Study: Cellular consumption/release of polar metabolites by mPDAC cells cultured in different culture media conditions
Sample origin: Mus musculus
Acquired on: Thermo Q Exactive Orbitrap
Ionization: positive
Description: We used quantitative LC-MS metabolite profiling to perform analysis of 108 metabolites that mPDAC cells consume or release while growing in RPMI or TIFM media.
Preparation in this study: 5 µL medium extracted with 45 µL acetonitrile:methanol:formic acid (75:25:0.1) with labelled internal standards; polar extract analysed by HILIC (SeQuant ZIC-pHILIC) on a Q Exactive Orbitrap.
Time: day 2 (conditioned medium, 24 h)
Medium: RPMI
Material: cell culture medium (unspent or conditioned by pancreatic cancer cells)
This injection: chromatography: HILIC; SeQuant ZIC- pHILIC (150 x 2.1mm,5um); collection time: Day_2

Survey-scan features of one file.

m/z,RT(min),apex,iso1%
115.945,14.53,9.3e4,-
350.414,14.55,2.1e5,-
173.137,14.55,1.7e5,-
133.073,14.55,1.5e5,-
133.820,14.55,1.3e5,-
164.113,14.57,6.4e5,-
157.108,14.57,3.4e5,-
175.084,14.57,3.2e5,-
586.855,14.57,2.1e5,-
159.477,14.57,2.0e5,-
128.709,14.57,1.9e5,-
123.041,14.57,1.4e5,-
90.042,14.57,1.4e5,-
72.399,14.57,1.3e5,-
73.918,14.57,1.0e5,-
219.084,14.59,6.0e5,-
181.124,14.59,2.3e5,-
98.803,14.59,2.1e5,-
586.865,14.59,2.0e5,-
138.012,14.59,1.9e5,-
232.649,14.59,1.9e5,-
192.273,14.59,1.8e5,-
85.188,14.59,1.7e5,-
384.585,14.59,1.7e5,-
149.338,14.59,1.7e5,-
227.563,14.59,1.4e5,-
144.157,14.59,1.4e5,-
74.852,14.59,1.3e5,-
88.810,14.59,1.2e5,-
115.960,14.59,1.2e5,-
93.455,14.59,1.2e5,-
80.151,14.59,1.2e5,-
74.208,14.59,1.1e5,-
74.206,14.59,1.1e5,-
98.781,14.59,1.1e5,-
135.115,14.61,5.7e5,-
464.165,14.61,3.0e5,-
424.007,14.61,2.6e5,-
350.418,14.61,2.3e5,-
165.625,14.61,2.2e5,-
138.017,14.61,2.0e5,-
119.328,14.61,1.9e5,-
98.806,14.61,1.9e5,-
115.930,14.61,1.7e5,-
115.966,14.61,1.5e5,-
109.809,14.61,1.4e5,-
360.173,14.61,1.4e5,-
107.608,14.61,1.4e5,-
98.800,14.61,1.4e5,-
152.946,14.61,1.4e5,-
82.647,14.61,1.3e5,-
75.486,14.61,1.3e5,-
312.403,14.61,1.3e5,-
102.889,14.61,1.3e5,-
94.785,14.61,1.3e5,-
72.699,14.61,1.2e5,-
78.775,14.61,9.5e4,-
159.537,14.63,5.8e5,-
371.213,14.63,5.3e5,-
638.155,14.63,4.0e5,-
157.109,14.63,3.2e5,-
377.233,14.63,2.6e5,-
87.079,14.63,2.4e5,-
662.518,14.63,2.1e5,-
250.890,14.63,2.1e5,-
301.950,14.63,2.0e5,-
424.009,14.63,2.0e5,-
340.957,14.63,2.0e5,-
115.969,14.63,1.9e5,-
469.813,14.63,1.9e5,-
264.963,14.63,1.6e5,-
162.562,14.63,1.6e5,-
96.145,14.63,1.5e5,-
74.229,14.63,1.4e5,-
97.534,14.63,1.4e5,-
608.134,14.63,1.4e5,-
130.864,14.63,1.3e5,-
71.804,14.63,1.3e5,-
86.420,14.63,1.2e5,-
115.972,14.63,1.2e5,-
219.109,14.65,3.8e5,-
523.469,14.65,2.9e5,-
753.796,14.65,2.3e5,-
184.731,14.65,2.1e5,-
168.776,14.65,2.0e5,-
437.020,14.65,1.6e5,-
638.340,14.65,1.5e5,-
91.725,14.65,1.5e5,-
113.827,14.65,1.4e5,-
90.458,14.65,1.3e5,-
108.151,14.65,1.3e5,-
360.179,14.65,1.3e5,-
115.934,14.65,1.2e5,-
125.920,14.65,1.2e5,-
88.793,14.65,1.1e5,-
79.115,14.65,1.1e5,-
175.145,14.67,5.2e5,-
175.137,14.67,5.0e5,-
182.146,14.67,2.9e5,-
169.395,14.67,2.1e5,-
350.414,14.67,2.0e5,-
92.482,14.67,1.9e5,-
829.380,14.67,1.5e5,-
93.019,14.67,1.5e5,-
99.431,14.67,1.3e5,-
74.214,14.67,1.2e5,-
271.363,14.67,1.2e5,-
73.611,14.67,1.2e5,-
74.209,14.67,1.1e5,-
368.197,14.67,1.0e5,-
175.134,14.69,6.2e5,-
116.071,14.69,5.5e5,-
159.534,14.69,4.8e5,-
181.129,14.69,4.4e5,-
181.162,14.69,3.3e5,-
121.088,14.69,1.9e5,-
188.445,14.69,1.9e5,-
506.436,14.69,1.8e5,-
411.559,14.69,1.8e5,-
245.198,14.69,1.6e5,-
97.533,14.69,1.6e5,-
393.195,14.69,1.6e5,-
81.207,14.69,1.5e5,-
146.713,14.69,1.3e5,-
70.636,14.69,1.1e5,-
74.540,14.69,1.1e5,-
175.104,14.71,5.9e5,-
175.148,14.71,5.1e5,-
424.050,14.71,4.5e5,-
177.120,14.71,3.4e5,-
159.476,14.71,2.7e5,-
392.228,14.71,2.4e5,-
159.594,14.71,2.4e5,-
256.781,14.71,2.0e5,-
74.024,14.71,1.8e5,-
131.129,14.71,1.7e5,-
136.105,14.71,1.5e5,-
98.830,14.71,1.3e5,-
152.945,14.71,1.2e5,-
98.817,14.71,1.2e5,-
89.217,14.71,1.1e5,-
78.099,14.71,9.9e4,-
103.912,14.71,9.5e4,-
177.127,14.73,4.6e5,-
175.087,14.73,4.1e5,-
638.137,14.73,4.1e5,-
175.058,14.73,3.7e5,-
294.446,14.73,2.4e5,-
158.611,14.73,1.8e5,-
541.365,14.73,1.7e5,-
98.952,14.73,1.7e5,-
287.219,14.73,1.5e5,-
106.000,14.73,1.4e5,-
138.042,14.73,1.3e5,-
121.900,14.73,1.3e5,-
271.390,14.73,1.3e5,-
117.451,14.73,1.3e5,-
87.603,14.73,1.2e5,-
155.739,14.73,1.2e5,-
150.225,14.73,1.2e5,-
111.505,14.73,1.1e5,-
77.766,14.73,9.7e4,-
175.152,14.75,3.5e5,-
74.079,14.75,3.4e5,-
253.097,14.75,3.0e5,-
463.972,14.75,2.3e5,-
178.127,14.75,2.1e5,-
166.098,14.75,2.0e5,-
464.245,14.75,1.8e5,-
245.195,14.75,1.7e5,-
216.327,14.75,1.7e5,-
115.987,14.75,1.7e5,-
98.825,14.75,1.6e5,-
138.047,14.75,1.6e5,-
104.427,14.75,1.6e5,-
197.556,14.75,1.5e5,-
115.619,14.75,1.4e5,-
74.225,14.75,1.4e5,-
74.221,14.75,1.4e5,-
115.991,14.75,1.4e5,-
93.455,14.75,1.1e5,-
181.151,14.77,4.0e5,-
175.180,14.77,3.4e5,-
179.133,14.77,2.4e5,-
400.245,14.77,2.1e5,-
74.024,14.77,2.0e5,-
523.454,14.77,1.9e5,-
463.939,14.77,1.6e5,-
115.978,14.77,1.4e5,-
128.710,14.77,1.4e5,-
464.227,14.77,1.3e5,-
138.027,14.77,1.3e5,-
261.052,14.77,1.0e5,-
74.223,14.77,9.2e4,-
159.532,14.79,2.7e5,-
384.581,14.79,1.5e5,-
261.032,14.79,1.3e5,-
667.651,14.79,1.3e5,-
227.563,14.79,9.8e4,-
116.000,14.79,9.1e4,-
74.232,14.79,8.2e4,-
341.050,14.81,1.6e5,-
85.261,14.81,1.2e5,-
123.886,14.81,9.0e4,-
116.071,14.83,3.5e5,-
638.151,14.83,2.3e5,-
668.115,14.83,2.0e5,-
131.101,14.85,1.2e5,-
271.411,14.85,9.3e4,-
115.958,14.87,9.6e4,-
157.109,14.89,2.0e5,-
173.117,14.89,1.1e5,-
256.783,14.89,9.9e4,-
85.201,14.89,9.6e4,-
138.029,14.89,9.1e4,-
74.216,14.89,8.3e4,-
74.235,14.89,6.0e4,-
143.040,14.91,1.8e5,-
159.476,14.91,1.2e5,-
294.448,14.91,1.0e5,-
86.032,14.93,5.8e4,-
175.095,14.95,4.6e5,-
175.101,14.95,3.6e5,-
586.855,14.95,9.1e4,-
115.970,14.95,6.0e4,-
424.000,14.97,1.1e5,-
181.153,14.97,8.9e4,-
287.222,14.97,6.5e4,-
688.076,14.97,6.1e4,-
98.809,14.97,5.8e4,-
175.105,14.99,1.8e5,-
181.164,14.99,9.5e4,-
158.611,14.99,6.0e4,-
163.129,14.99,5.8e4,-
175.182,15.01,1.1e5,-
553.879,15.01,9.4e4,-
153.133,15.01,6.7e4,-
256.176,15.01,6.5e4,-
156.103,15.01,5.5e4,-
252.145,15.03,7.0e4,-
464.232,15.03,6.0e4,-
168.775,15.03,4.9e4,-
753.886,15.05,5.8e4,-
276.145,15.05,5.1e4,-
175.152,15.07,9.5e4,-
138.032,15.07,5.7e4,-
206.058,15.07,4.8e4,-
224.294,15.07,4.8e4,-
232.649,15.09,6.1e4,-
350.420,15.09,4.5e4,-
175.085,15.13,8.3e4,-
212.106,15.13,8.1e4,-
181.133,15.15,1.8e5,-
175.142,15.17,2.2e5,-
668.146,15.17,4.5e4,-
175.100,15.19,1.5e5,-
84.081,15.19,4.4e4,-
70.065,15.21,2.2e5,-
159.535,15.21,1.1e5,-
268.105,15.21,4.9e4,-
157.109,15.25,8.5e4,-
162.113,15.27,4.4e4,-
342.203,15.27,4.4e4,-
175.138,15.33,7.1e4,-
335.060,15.33,4.5e4,-
212.087,15.41,7.2e4,-
175.100,15.41,6.4e4,-
159.535,15.45,6.3e4,-
259.171,15.47,7.9e4,-
638.148,15.47,4.9e4,-
175.113,15.49,2.2e5,-
341.050,15.49,4.7e4,-
70.066,15.53,8.6e4,-
212.105,15.53,7.9e4,-
212.106,15.67,6.8e4,-
175.113,15.75,1.1e5,-
212.085,15.77,7.0e4,-
159.538,15.77,4.9e4,-
104.067,15.77,4.9e4,-
279.916,15.85,5.8e4,-
257.934,15.87,2.0e5,-
274.960,15.89,9.1e4,-
262.889,15.89,6.7e4,-
284.871,15.93,5.2e4,-
212.106,15.95,7.1e4,-
337.900,15.97,5.1e4,-
145.109,16.03,7.5e4,-
212.105,16.14,6.5e4,-
